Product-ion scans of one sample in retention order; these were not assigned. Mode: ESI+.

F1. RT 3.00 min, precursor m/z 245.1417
93.0703 : 3; 97.1045 : 8; 125.0985 : 12; 169.0883 : 3; 171.1021 : 3; 189.1135 : 19; 227.1278 : 10; 228.1327 : 3; 228.1686 : 3; 245.1411 : 100

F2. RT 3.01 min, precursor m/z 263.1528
97.1031 : 14; 125.0970 : 27; 171.1039 : 23; 173.0584 : 6; 189.1139 : 54; 205.0842 : 8; 227.1292 : 100; 228.1324 : 12; 245.1398 : 93; 246.1460 : 11

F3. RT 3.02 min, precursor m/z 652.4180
89.0572 : 42; 131.0798 : 17; 133.0875 : 63; 177.1136 : 39; 393.1825 : 19; 635.3837 : 100; 635.4497 : 49; 636.3965 : 37; 636.4523 : 17; 637.3828 : 14

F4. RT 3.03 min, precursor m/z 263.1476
125.0987 : 57; 156.0623 : 23; 189.1282 : 26; 190.1208 : 38; 205.0974 : 36; 227.0963 : 26; 227.1335 : 72; 227.1581 : 67; 245.1370 : 100; 245.1682 : 25

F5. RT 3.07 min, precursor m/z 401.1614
167.0739 : 89; 205.0905 : 26; 217.0868 : 84; 247.1031 : 63; 315.0926 : 34; 330.1154 : 83; 331.1265 : 34; 371.1530 : 29; 383.1614 : 100; 384.1697 : 33

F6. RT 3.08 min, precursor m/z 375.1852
90.0602 : 12; 167.0747 : 16; 171.0764 : 12; 177.0944 : 100; 178.1120 : 12; 193.0954 : 47; 195.1076 : 19; 203.1164 : 13; 221.1172 : 49; 375.1856 : 13

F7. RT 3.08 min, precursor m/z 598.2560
167.0692 : 26; 173.0707 : 13; 180.0917 : 19; 205.0829 : 60; 235.0970 : 20; 265.1102 : 100; 266.1120 : 24; 401.1428 : 24; 401.1801 : 37; 419.1722 : 17

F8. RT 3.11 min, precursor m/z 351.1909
133.0909 : 100; 167.0856 : 42; 221.1315 : 52; 276.1749 : 38; 305.1828 : 38; 313.2168 : 37; 328.2435 : 48; 333.1917 : 57; 334.1968 : 43; 349.2121 : 76

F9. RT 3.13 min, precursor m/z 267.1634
139.1133 : 21; 149.0623 : 21; 194.1190 : 21; 205.1269 : 26; 209.1204 : 39; 231.0950 : 23; 249.0931 : 42; 249.1212 : 86; 249.1490 : 100; 265.1720 : 20

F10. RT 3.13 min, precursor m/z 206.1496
130.0800 : 13; 145.0562 : 7; 145.1741 : 9; 170.9992 : 22; 171.1044 : 14; 174.0534 : 24; 178.9866 : 12; 189.1088 : 100; 190.0554 : 16; 190.1145 : 8

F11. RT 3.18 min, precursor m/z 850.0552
181.0512 : 9; 183.1204 : 7; 319.9441 : 8; 320.9150 : 7; 349.9873 : 7; 493.2738 : 8; 520.1730 : 8; 543.9723 : 9; 808.0189 : 100; 809.0059 : 14

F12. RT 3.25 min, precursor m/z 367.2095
121.0462 : 33; 160.1084 : 31; 174.1021 : 28; 184.1615 : 63; 232.1066 : 28; 288.1276 : 29; 292.1490 : 33; 350.2287 : 42; 365.1357 : 55; 365.1868 : 100

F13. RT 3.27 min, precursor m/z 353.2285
153.0576 : 20; 189.1255 : 31; 199.0823 : 22; 295.0667 : 24; 324.0235 : 20; 333.2175 : 26; 335.1826 : 26; 335.2287 : 50; 351.1836 : 70; 351.2169 : 100

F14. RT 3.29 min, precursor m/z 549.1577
181.0839 : 16; 233.0820 : 37; 337.1006 : 100; 337.1670 : 18; 338.0997 : 26; 339.1462 : 16; 460.1115 : 15; 526.9877 : 15; 533.3350 : 15; 547.1527 : 16

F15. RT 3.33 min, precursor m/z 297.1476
133.0598 : 57; 177.0920 : 33; 199.0648 : 21; 223.0695 : 32; 237.0860 : 32; 277.1502 : 30; 278.1558 : 20; 279.1295 : 100; 280.1330 : 27; 295.1627 : 20

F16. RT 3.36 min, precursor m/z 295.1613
121.0328 : 14; 127.0937 : 9; 185.0848 : 8; 249.0779 : 7; 259.1457 : 8; 265.1385 : 9; 268.1003 : 10; 277.0634 : 8; 277.1542 : 100; 279.1421 : 12

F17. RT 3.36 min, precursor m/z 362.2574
125.1004 : 37; 163.0724 : 40; 167.0692 : 42; 189.0876 : 37; 233.1850 : 33; 251.1899 : 37; 326.2192 : 100; 326.2483 : 68; 327.2178 : 78; 360.2325 : 32

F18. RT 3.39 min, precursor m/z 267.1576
95.0864 : 21; 101.0583 : 15; 139.0746 : 13; 221.1161 : 15; 231.1181 : 14; 231.1519 : 15; 243.1387 : 13; 247.1625 : 12; 251.1637 : 20; 267.1545 : 100

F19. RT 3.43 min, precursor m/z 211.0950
105.0352 : 23; 125.0962 : 6; 149.0589 : 36; 168.0645 : 6; 171.9685 : 8; 177.0925 : 8; 182.0877 : 7; 193.0810 : 8; 201.0707 : 8; 211.0929 : 100

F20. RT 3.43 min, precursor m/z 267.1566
109.0972 : 11; 139.1105 : 13; 173.0958 : 11; 181.1606 : 11; 227.0912 : 11; 247.1253 : 11; 248.1200 : 12; 251.2341 : 12; 265.1419 : 11; 267.1530 : 100

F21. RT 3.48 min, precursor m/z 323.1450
159.9626 : 9; 177.0505 : 7; 189.1146 : 7; 207.1063 : 8; 209.1474 : 8; 259.1013 : 7; 267.1941 : 7; 307.2148 : 11; 321.1708 : 9; 323.1435 : 100

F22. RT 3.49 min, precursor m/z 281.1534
107.0484 : 87; 133.0615 : 24; 149.0222 : 25; 180.1035 : 21; 183.0995 : 25; 187.1067 : 41; 204.1414 : 20; 223.0954 : 24; 247.1528 : 24; 281.1574 : 100

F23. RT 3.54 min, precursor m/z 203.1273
123.0793 : 11; 139.1159 : 15; 148.0810 : 6; 149.0977 : 12; 159.1183 : 13; 167.1028 : 6; 172.9940 : 3; 185.0988 : 12; 188.1329 : 7; 203.1256 : 100

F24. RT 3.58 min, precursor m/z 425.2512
163.0715 : 39; 181.0493 : 50; 225.1418 : 35; 232.1307 : 45; 249.1095 : 65; 277.1173 : 35; 295.1579 : 35; 379.2584 : 41; 423.2334 : 100; 425.2466 : 87

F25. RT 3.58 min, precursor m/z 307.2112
152.0426 : 23; 155.0083 : 31; 171.0088 : 30; 177.0906 : 24; 211.1310 : 20; 239.1091 : 21; 267.0987 : 22; 291.1995 : 23; 305.1363 : 29; 307.2084 : 100

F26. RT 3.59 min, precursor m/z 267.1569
83.0857 : 6; 145.0635 : 6; 181.0992 : 9; 191.1051 : 6; 195.0711 : 9; 221.2290 : 7; 249.1526 : 7; 258.1428 : 6; 265.1370 : 13; 267.1560 : 100

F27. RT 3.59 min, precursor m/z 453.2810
129.0195 : 10; 153.0944 : 9; 177.0530 : 26; 213.1174 : 10; 216.1202 : 11; 301.0995 : 11; 400.2934 : 12; 433.2249 : 20; 451.2689 : 91; 453.2761 : 100

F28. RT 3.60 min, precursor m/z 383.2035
123.0422 : 82; 123.1203 : 20; 124.0441 : 16; 215.1308 : 17; 227.1272 : 19; 357.1549 : 17; 381.1660 : 26; 381.1884 : 49; 381.2206 : 21; 383.2037 : 100

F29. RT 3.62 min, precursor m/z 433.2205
167.0714 : 70; 173.0624 : 53; 196.9971 : 64; 203.0687 : 73; 205.0859 : 100; 237.1064 : 62; 245.1420 : 69; 307.1688 : 68; 350.2360 : 53; 433.2171 : 98

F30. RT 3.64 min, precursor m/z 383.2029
123.0433 : 40; 167.0695 : 29; 177.0857 : 29; 181.1221 : 19; 189.9863 : 24; 225.1104 : 29; 323.1216 : 23; 381.1902 : 53; 381.2114 : 51; 383.2050 : 100

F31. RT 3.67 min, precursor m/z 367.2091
95.0858 : 15; 99.0456 : 16; 165.0864 : 14; 179.0997 : 12; 183.0992 : 27; 307.1462 : 12; 332.2245 : 16; 349.2104 : 20; 365.1989 : 77; 367.2061 : 100

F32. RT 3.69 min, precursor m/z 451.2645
133.0862 : 9; 167.0732 : 8; 191.0995 : 11; 225.1079 : 9; 249.1108 : 12; 279.1545 : 10; 435.2695 : 9; 449.2146 : 15; 449.2486 : 13; 451.2658 : 100

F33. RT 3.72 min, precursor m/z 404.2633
119.0873 : 51; 165.1233 : 62; 188.0955 : 57; 241.1914 : 60; 251.1238 : 100; 336.1169 : 49; 349.2073 : 62; 368.2112 : 51; 388.2288 : 50; 404.2608 : 65

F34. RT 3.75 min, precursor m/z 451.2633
187.0979 : 22; 245.1379 : 80; 309.1667 : 24; 335.1875 : 28; 396.2473 : 23; 431.2234 : 43; 433.2487 : 31; 434.2564 : 22; 449.2149 : 28; 449.2486 : 100

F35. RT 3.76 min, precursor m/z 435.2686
152.0730 : 15; 197.0132 : 13; 284.1501 : 13; 317.1047 : 13; 329.1713 : 16; 375.2190 : 15; 433.2093 : 19; 433.2530 : 15; 433.2981 : 19; 435.2668 : 100

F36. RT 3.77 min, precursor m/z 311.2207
109.0994 : 33; 127.1050 : 32; 151.0362 : 33; 155.1035 : 28; 175.1493 : 47; 193.1590 : 47; 211.1682 : 67; 275.1980 : 39; 293.2067 : 100; 294.2114 : 59

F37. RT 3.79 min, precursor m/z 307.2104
152.1010 : 15; 187.1057 : 17; 223.1179 : 21; 223.1395 : 24; 225.0794 : 15; 239.1146 : 25; 246.1223 : 17; 265.0404 : 19; 290.2094 : 20; 307.2145 : 100

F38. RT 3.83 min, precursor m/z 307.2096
107.0843 : 24; 123.0087 : 23; 139.1158 : 23; 171.0127 : 33; 202.0852 : 21; 235.1615 : 21; 252.1640 : 20; 289.1813 : 34; 291.1952 : 22; 307.2122 : 100

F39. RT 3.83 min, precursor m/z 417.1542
162.0694 : 28; 167.0694 : 43; 181.0445 : 28; 183.0960 : 25; 191.0695 : 100; 235.0878 : 26; 263.0911 : 24; 265.1070 : 31; 383.2095 : 25; 417.1519 : 36

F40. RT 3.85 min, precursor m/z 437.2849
177.0958 : 5; 241.0921 : 5; 362.2310 : 5; 377.2273 : 5; 403.1937 : 5; 419.2835 : 7; 435.1900 : 12; 435.2241 : 20; 435.2675 : 29; 437.2859 : 100

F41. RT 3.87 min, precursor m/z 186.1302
107.0501 : 18; 127.0965 : 21; 145.0289 : 20; 145.1043 : 12; 159.1284 : 23; 163.1152 : 99; 181.1230 : 27; 181.1508 : 6; 186.1301 : 100

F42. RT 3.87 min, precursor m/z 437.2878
95.0849 : 4; 108.0732 : 3; 193.1207 : 4; 220.0984 : 4; 251.1630 : 4; 326.1030 : 3; 369.1681 : 3; 391.2164 : 4; 435.2570 : 22; 437.2860 : 100

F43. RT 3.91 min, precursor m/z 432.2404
100.0465 : 60; 109.0981 : 80; 167.1424 : 66; 179.1044 : 65; 202.1247 : 74; 251.0686 : 78; 286.1160 : 73; 356.1860 : 62; 379.2829 : 82; 396.2913 : 100

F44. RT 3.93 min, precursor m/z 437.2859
109.0285 : 4; 128.1172 : 4; 162.1042 : 4; 209.0796 : 5; 239.0290 : 4; 251.1509 : 4; 419.2729 : 5; 435.2118 : 16; 435.2668 : 27; 437.2875 : 100

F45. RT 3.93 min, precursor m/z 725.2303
346.0581 : 10; 361.0886 : 14; 389.0984 : 20; 390.0919 : 10; 400.1585 : 9; 419.1382 : 100; 420.1369 : 15; 433.2577 : 12; 547.6631 : 13; 725.2361 : 32

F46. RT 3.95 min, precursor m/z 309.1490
107.0508 : 14; 162.0640 : 24; 171.0157 : 15; 177.0909 : 14; 211.1394 : 13; 213.1326 : 15; 222.0996 : 11; 275.1950 : 18; 307.2115 : 21; 309.1479 : 100

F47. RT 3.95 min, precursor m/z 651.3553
125.0993 : 18; 176.1181 : 16; 253.0968 : 18; 307.0999 : 16; 325.1454 : 33; 351.2109 : 18; 411.1734 : 23; 432.1733 : 17; 649.3510 : 32; 651.3477 : 100

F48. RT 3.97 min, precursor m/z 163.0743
105.0332 : 53; 131.0511 : 12; 163.0780 : 100

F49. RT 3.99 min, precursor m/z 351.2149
97.0635 : 3; 123.0829 : 3; 179.1066 : 4; 207.1395 : 3; 222.0918 : 4; 306.2011 : 4; 333.1936 : 5; 335.1865 : 5; 349.1997 : 17; 351.2107 : 100

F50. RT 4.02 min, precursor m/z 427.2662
85.0618 : 14; 107.0874 : 15; 221.0868 : 13; 227.1345 : 15; 295.1266 : 22; 311.1919 : 13; 336.1406 : 21; 393.2256 : 16; 425.2502 : 18; 427.2690 : 100

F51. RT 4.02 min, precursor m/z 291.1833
131.0860 : 14; 135.0793 : 10; 147.1148 : 12; 171.0974 : 16; 173.1263 : 12; 183.0976 : 17; 203.1498 : 10; 217.1465 : 40; 273.1707 : 100; 274.1728 : 17

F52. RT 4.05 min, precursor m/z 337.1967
99.0505 : 13; 121.1002 : 9; 127.1030 : 11; 204.1140 : 10; 209.0162 : 9; 276.1482 : 10; 307.0893 : 10; 313.2113 : 13; 319.1635 : 9; 337.1924 : 100

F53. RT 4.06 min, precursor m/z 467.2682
121.0408 : 11; 179.1127 : 8; 251.1277 : 31; 265.1393 : 7; 293.1430 : 8; 309.1592 : 8; 449.2657 : 25; 451.2713 : 6; 465.2593 : 17; 467.2715 : 100

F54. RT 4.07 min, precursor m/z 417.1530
167.0694 : 33; 181.0500 : 62; 189.1119 : 30; 191.0692 : 48; 213.1117 : 38; 227.1273 : 73; 231.1214 : 100; 245.1376 : 78; 401.2109 : 64; 402.2208 : 29

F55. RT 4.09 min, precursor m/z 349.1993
97.0690 : 4; 101.0559 : 4; 173.1323 : 4; 181.0509 : 4; 183.1048 : 4; 250.1552 : 4; 251.1233 : 10; 307.2217 : 4; 347.1761 : 6; 349.1956 : 100

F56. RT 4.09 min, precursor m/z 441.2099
139.0780 : 20; 159.0826 : 23; 233.1066 : 19; 249.1925 : 21; 308.2073 : 30; 346.2853 : 21; 379.2052 : 20; 407.2463 : 28; 439.2271 : 30; 441.2145 : 100

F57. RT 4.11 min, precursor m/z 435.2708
174.0684 : 4; 251.1233 : 8; 261.1045 : 4; 319.1473 : 5; 335.2321 : 5; 401.2183 : 5; 417.2584 : 4; 433.2145 : 6; 433.2555 : 13; 435.2724 : 100

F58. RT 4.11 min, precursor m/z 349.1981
163.0676 : 9; 167.1037 : 10; 173.1096 : 10; 226.0579 : 10; 261.1078 : 14; 315.1933 : 11; 333.1987 : 14; 347.1861 : 14; 347.2229 : 12; 349.1961 : 100

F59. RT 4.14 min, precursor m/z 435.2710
83.0503 : 3; 135.0470 : 3; 230.0052 : 3; 249.0771 : 3; 251.1222 : 4; 361.1702 : 3; 377.2048 : 3; 401.2246 : 3; 433.2481 : 10; 435.2705 : 100

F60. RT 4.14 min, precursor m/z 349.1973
105.0690 : 6; 139.1113 : 8; 195.1384 : 9; 211.1341 : 6; 291.1596 : 8; 291.1818 : 5; 293.2152 : 12; 333.2038 : 6; 347.1724 : 8; 349.1996 : 100

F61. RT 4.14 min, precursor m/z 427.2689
86.0950 : 93; 151.0693 : 100; 211.0860 : 95; 212.1308 : 76; 217.1475 : 72; 227.1603 : 76; 239.1243 : 97; 333.2166 : 77; 408.2804 : 83; 425.2077 : 76

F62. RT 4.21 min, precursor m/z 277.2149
149.0269 : 9; 157.0488 : 9; 177.1680 : 8; 207.1432 : 11; 218.1091 : 9; 233.1349 : 20; 235.1665 : 15; 257.2659 : 9; 275.1968 : 10; 277.2132 : 100

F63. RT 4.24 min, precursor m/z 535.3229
107.0869 : 12; 118.0873 : 21; 215.1477 : 11; 279.1682 : 14; 355.1112 : 11; 419.2149 : 11; 483.3152 : 12; 533.2723 : 13; 533.3127 : 24; 535.3151 : 100

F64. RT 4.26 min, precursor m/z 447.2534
135.0769 : 70; 159.0697 : 68; 184.0722 : 100; 243.1736 : 58; 248.0968 : 67; 287.1516 : 84; 309.1898 : 64; 335.1924 : 65; 347.1892 : 75; 349.1944 : 86

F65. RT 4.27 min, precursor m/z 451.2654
99.0445 : 13; 125.0953 : 12; 184.0701 : 14; 245.1363 : 26; 283.1592 : 12; 333.1641 : 26; 415.2344 : 11; 449.2079 : 15; 449.2497 : 41; 451.2635 : 100

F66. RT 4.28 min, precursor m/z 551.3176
95.0847 : 35; 179.0758 : 24; 184.0711 : 27; 335.1765 : 29; 337.0988 : 26; 393.1834 : 42; 417.1569 : 28; 549.2849 : 41; 549.3332 : 33; 551.3191 : 100

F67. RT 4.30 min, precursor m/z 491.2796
245.1363 : 100; 271.1211 : 24; 301.1646 : 44; 321.0899 : 23; 335.1835 : 33; 471.2476 : 32; 472.2713 : 23; 475.2149 : 30; 489.2426 : 68; 489.3054 : 30

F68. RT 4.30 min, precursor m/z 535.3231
177.1167 : 35; 185.0730 : 35; 235.1346 : 50; 245.1159 : 35; 252.1259 : 52; 337.1201 : 33; 393.2251 : 46; 449.1582 : 37; 533.2665 : 100; 533.3031 : 59

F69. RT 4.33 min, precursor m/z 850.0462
131.0845 : 8; 175.1086 : 7; 276.9742 : 10; 299.9276 : 10; 319.9346 : 9; 431.9435 : 8; 675.9945 : 16; 808.0031 : 100; 809.0055 : 11; 850.0419 : 37

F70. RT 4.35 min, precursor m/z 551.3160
199.0882 : 16; 231.1433 : 27; 233.1279 : 17; 292.0971 : 19; 309.1660 : 18; 338.0988 : 18; 493.2791 : 18; 549.3017 : 47; 549.3322 : 54; 551.3193 : 100

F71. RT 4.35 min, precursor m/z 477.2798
86.0983 : 21; 99.0456 : 25; 155.1114 : 17; 177.0925 : 31; 249.1507 : 24; 251.1277 : 23; 349.1654 : 18; 443.2735 : 19; 475.2563 : 98; 477.2826 : 100

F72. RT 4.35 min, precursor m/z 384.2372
99.0529 : 48; 173.1330 : 48; 182.0877 : 100; 204.0889 : 48; 213.1086 : 49; 275.0714 : 49; 291.0686 : 53; 301.0950 : 48; 305.0516 : 48; 349.2207 : 55

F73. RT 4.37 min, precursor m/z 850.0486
184.1098 : 7; 248.9170 : 7; 320.9217 : 7; 340.1263 : 8; 449.2823 : 8; 675.9795 : 10; 807.9927 : 100; 808.9998 : 25; 810.0175 : 13; 850.0445 : 32

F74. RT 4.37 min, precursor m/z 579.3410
133.0818 : 10; 161.0569 : 14; 201.1128 : 9; 229.0497 : 9; 229.1201 : 13; 247.1242 : 13; 267.1628 : 9; 577.3184 : 28; 577.3785 : 14; 579.3374 : 100

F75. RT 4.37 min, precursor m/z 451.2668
125.0584 : 10; 167.1078 : 8; 193.1234 : 10; 207.1385 : 10; 309.1676 : 17; 333.2092 : 8; 339.0389 : 10; 433.2693 : 11; 449.2494 : 63; 451.2660 : 100

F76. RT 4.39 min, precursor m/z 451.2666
152.0829 : 17; 171.1098 : 17; 172.1077 : 15; 183.1453 : 18; 189.0885 : 18; 191.0669 : 15; 279.0655 : 16; 369.1947 : 16; 449.2556 : 100; 451.2648 : 88

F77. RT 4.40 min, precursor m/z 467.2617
111.0783 : 15; 153.0879 : 13; 177.0943 : 13; 207.1305 : 13; 251.1291 : 22; 286.1862 : 13; 357.2077 : 13; 425.1238 : 17; 465.2498 : 38; 467.2628 : 100

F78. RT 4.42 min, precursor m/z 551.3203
165.0877 : 23; 184.0732 : 30; 267.1598 : 22; 359.1485 : 29; 434.2234 : 24; 453.2416 : 27; 489.2856 : 25; 549.2986 : 92; 549.3606 : 24; 551.3132 : 100

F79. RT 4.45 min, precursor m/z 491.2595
147.0846 : 64; 183.1012 : 62; 227.1298 : 84; 236.1380 : 61; 251.1312 : 95; 291.1918 : 55; 307.1582 : 63; 335.1795 : 88; 471.2545 : 58; 489.2655 : 100

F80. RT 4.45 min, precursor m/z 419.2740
127.1099 : 20; 183.1368 : 22; 184.1071 : 16; 243.1032 : 19; 265.2069 : 17; 293.2132 : 17; 335.2307 : 17; 338.2205 : 19; 417.2238 : 28; 419.2685 : 100

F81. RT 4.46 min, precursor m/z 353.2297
155.0864 : 7; 175.0786 : 5; 236.1389 : 5; 285.0979 : 6; 290.1632 : 6; 291.1967 : 6; 291.2428 : 7; 317.2391 : 6; 351.2126 : 47; 353.2280 : 100

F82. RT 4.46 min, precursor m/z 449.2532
119.0832 : 13; 177.1246 : 14; 194.0856 : 13; 222.0789 : 13; 256.2481 : 13; 351.2130 : 22; 413.2343 : 13; 447.2357 : 36; 447.2798 : 26; 449.2502 : 100

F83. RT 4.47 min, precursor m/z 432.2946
113.1357 : 58; 143.1094 : 60; 214.1424 : 39; 229.1421 : 37; 253.1956 : 37; 255.2316 : 100; 395.2840 : 74; 396.2818 : 47; 430.3259 : 46; 432.2961 : 96

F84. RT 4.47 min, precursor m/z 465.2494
168.0739 : 32; 205.0857 : 57; 215.1371 : 38; 217.0833 : 35; 249.1463 : 38; 263.1281 : 48; 463.2226 : 36; 463.2675 : 46; 463.3106 : 33; 465.2430 : 100

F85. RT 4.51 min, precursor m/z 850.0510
181.0466 : 8; 246.9230 : 12; 523.9563 : 9; 543.9654 : 9; 563.9678 : 12; 675.9863 : 12; 808.0048 : 100; 809.0081 : 23; 810.0142 : 9; 850.0497 : 35

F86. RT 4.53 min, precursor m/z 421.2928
136.0475 : 5; 160.0952 : 5; 205.0772 : 9; 211.0940 : 5; 349.1983 : 5; 357.2169 : 5; 403.2700 : 9; 419.2423 : 26; 419.2775 : 24; 421.2918 : 100

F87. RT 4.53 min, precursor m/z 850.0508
225.1079 : 6; 287.7470 : 5; 312.2041 : 5; 319.9330 : 8; 419.2320 : 6; 535.2507 : 6; 676.0003 : 8; 808.0019 : 100; 809.0037 : 25; 850.0471 : 58

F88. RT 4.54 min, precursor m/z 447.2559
139.0476 : 78; 165.0932 : 51; 191.1093 : 55; 233.1098 : 89; 245.1390 : 80; 259.1539 : 99; 305.1672 : 50; 411.2752 : 65; 445.2205 : 85; 445.2559 : 100

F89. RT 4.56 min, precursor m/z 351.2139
108.0536 : 18; 110.9929 : 18; 135.0427 : 17; 135.0818 : 19; 157.1005 : 18; 195.1404 : 17; 293.2128 : 16; 331.2216 : 19; 349.1975 : 49; 351.2127 : 100

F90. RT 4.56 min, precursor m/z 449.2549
183.0616 : 14; 209.1203 : 13; 224.0978 : 15; 237.1083 : 20; 263.1227 : 13; 313.9558 : 13; 365.2231 : 16; 447.2380 : 24; 447.2819 : 22; 449.2544 : 100

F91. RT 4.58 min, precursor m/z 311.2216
95.0470 : 26; 109.0660 : 25; 113.0594 : 24; 137.0988 : 27; 256.1024 : 25; 277.1819 : 31; 292.1927 : 26; 293.2088 : 100; 295.2184 : 29; 309.1967 : 30

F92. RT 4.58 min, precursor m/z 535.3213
125.0950 : 11; 193.1236 : 13; 291.1633 : 15; 307.1482 : 21; 309.1655 : 13; 331.1902 : 12; 401.1653 : 13; 477.2813 : 12; 533.3093 : 73; 535.3204 : 100

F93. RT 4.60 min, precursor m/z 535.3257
134.0530 : 23; 165.0857 : 33; 224.0969 : 24; 251.1263 : 31; 275.0601 : 19; 319.1454 : 19; 333.1692 : 26; 351.2067 : 19; 518.2617 : 19; 533.3023 : 100

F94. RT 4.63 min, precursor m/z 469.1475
169.1204 : 27; 199.1027 : 22; 237.1487 : 23; 299.0574 : 40; 311.1914 : 22; 361.2367 : 23; 433.2541 : 23; 451.3130 : 28; 467.2744 : 30; 469.1495 : 100

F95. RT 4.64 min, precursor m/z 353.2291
107.0891 : 18; 125.0987 : 34; 171.1076 : 16; 191.1091 : 16; 205.0129 : 16; 231.1291 : 15; 251.1346 : 15; 334.1956 : 15; 351.2124 : 32; 353.2242 : 100

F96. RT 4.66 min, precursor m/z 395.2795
125.0958 : 67; 139.1087 : 35; 168.0974 : 41; 187.1186 : 40; 221.1580 : 67; 295.2284 : 72; 359.2545 : 45; 377.2670 : 100; 379.2749 : 50; 395.2743 : 69

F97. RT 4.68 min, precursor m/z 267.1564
84.0885 : 9; 98.1030 : 8; 107.0864 : 8; 163.0327 : 9; 221.1561 : 9; 233.2193 : 9; 235.1690 : 8; 250.1499 : 8; 265.1413 : 10; 267.1550 : 100

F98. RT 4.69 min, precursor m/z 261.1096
149.0924 : 8; 166.1201 : 18; 185.0281 : 9; 244.1289 : 11; 255.0845 : 8; 259.1579 : 16; 261.1065 : 100

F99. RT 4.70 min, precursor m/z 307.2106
95.0885 : 22; 107.0798 : 28; 124.0860 : 19; 125.0942 : 19; 173.0990 : 20; 190.0925 : 21; 193.1226 : 22; 232.2135 : 22; 305.2064 : 22; 307.2093 : 100

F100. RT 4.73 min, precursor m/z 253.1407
99.0784 : 80; 105.0686 : 100; 107.0854 : 66; 127.1183 : 61; 137.1381 : 63; 171.1395 : 74; 202.0372 : 80; 210.9692 : 72; 237.2161 : 62; 248.0006 : 91

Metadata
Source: Homo sapiens
MS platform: maXis
Preparation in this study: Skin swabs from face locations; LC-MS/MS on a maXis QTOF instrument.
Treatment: no cleanser (washout, water only)
Time: end of washout, week 4
Material: facial skin swab
Study: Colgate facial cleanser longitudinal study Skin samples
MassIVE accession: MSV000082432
